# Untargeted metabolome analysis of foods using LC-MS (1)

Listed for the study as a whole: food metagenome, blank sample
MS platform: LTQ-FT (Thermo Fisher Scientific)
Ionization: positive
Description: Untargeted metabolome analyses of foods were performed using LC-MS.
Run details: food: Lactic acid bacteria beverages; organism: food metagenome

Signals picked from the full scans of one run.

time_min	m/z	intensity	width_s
20.86	775.129	6.1e3	33
20.99	1120.607	1.6e4	52
20.99	837.119	1.0e4	45
20.99	295.101	5.7e3	71
21.06	365.104	1.5e4	50
21.06	205.107	6.5e3	56
21.06	385.168	5.5e3	72
21.13	337.670	9.5e3	17
21.13	240.107	8.1e3	77
21.28	218.138	2.0e4	29
21.28	219.086	8.5e3	122
21.28	802.437	8.0e3	34
21.28	172.169	6.2e3	77
21.41	392.286	7.5e3	86
21.48	739.148	4.3e3	32
21.63	478.249	2.8e4	30
21.63	677.020	1.2e4	36
21.63	560.319	1.2e4	66
21.63	183.086	3.7e3	24
21.70	750.199	1.6e4	71
21.70	673.218	1.4e4	204
21.70	249.097	5.9e3	37
21.76	385.874	1.5e4	28
21.76	181.071	3.7e3	33
21.82	962.242	1.9e4	63
21.86	578.308	8.9e3	28
21.86	277.092	5.6e3	25
21.96	1297.428	4.5e4	47
21.96	273.096	4.6e3	33
22.16	183.086	5.9e3	61
22.22	613.788	1.7e4	47
22.28	519.211	8.4e3	46
22.28	560.757	8.0e3	56
22.28	287.221	6.0e3	86
22.41	398.202	4.2e4	30
22.41	1127.628	1.2e4	58
22.48	959.660	1.3e4	47
22.55	381.078	2.0e4	121
22.55	324.128	6.7e3	75
22.60	615.790	6.9e3	42
22.65	365.104	1.2e4	81
22.69	298.115	5.8e3	19
22.69	227.090	4.9e3	47
22.79	560.316	1.0e4	70
22.79	1122.362	9.6e3	83
22.79	325.209	8.5e3	77
22.79	1125.863	7.4e3	42
22.79	189.075	4.3e3	19
22.85	341.144	1.4e4	47
22.85	568.255	1.1e4	28
22.85	560.756	8.6e3	17
22.85	240.108	5.8e3	23
22.91	371.178	5.8e4	23
22.91	741.348	4.6e4	23
22.91	562.069	1.1e4	95
22.97	520.714	8.7e3	31
22.97	273.097	4.5e3	28
23.04	514.237	1.4e4	27
23.04	338.181	1.2e4	16
23.12	416.226	4.1e4	22
23.12	416.476	2.9e4	13
23.12	612.641	1.1e4	46
23.19	375.712	6.5e4	18
23.19	375.963	4.6e4	18
23.19	500.614	2.9e4	24
23.19	748.640	1.0e4	54
23.26	446.930	1.1e4	15
23.33	335.199	3.7e4	15
23.33	335.450	2.1e4	15
23.33	294.686	1.1e4	14
23.39	964.820	1.9e4	212
23.39	327.046	7.4e3	22
23.39	207.086	3.9e3	39
23.44	181.070	4.0e3	30
23.50	386.691	2.8e4	15
23.50	450.159	1.3e4	26
23.57	959.676	1.3e4	115
23.64	1120.600	1.3e4	89
23.64	539.245	6.9e3	36
23.64	186.076	6.6e3	67
23.69	205.107	5.8e3	63
23.76	614.736	1.1e4	18
23.76	298.114	1.1e4	16
23.83	338.181	6.1e4	25
23.83	398.202	4.4e4	21
23.83	380.192	3.0e4	22
23.90	671.960	7.3e3	50
23.90	265.091	6.2e3	25
23.98	611.273	8.5e3	25
24.05	381.728	3.1e4	16
24.05	610.280	1.9e4	46
24.05	308.171	1.0e4	15
24.05	225.074	5.3e3	17
24.11	523.580	3.9e4	18
24.11	1152.402	2.4e4	14
24.11	563.831	1.4e4	128
24.17	563.543	9.6e3	35
24.17	183.086	4.9e3	39
24.23	312.191	2.6e4	80
24.28	450.160	1.5e4	26
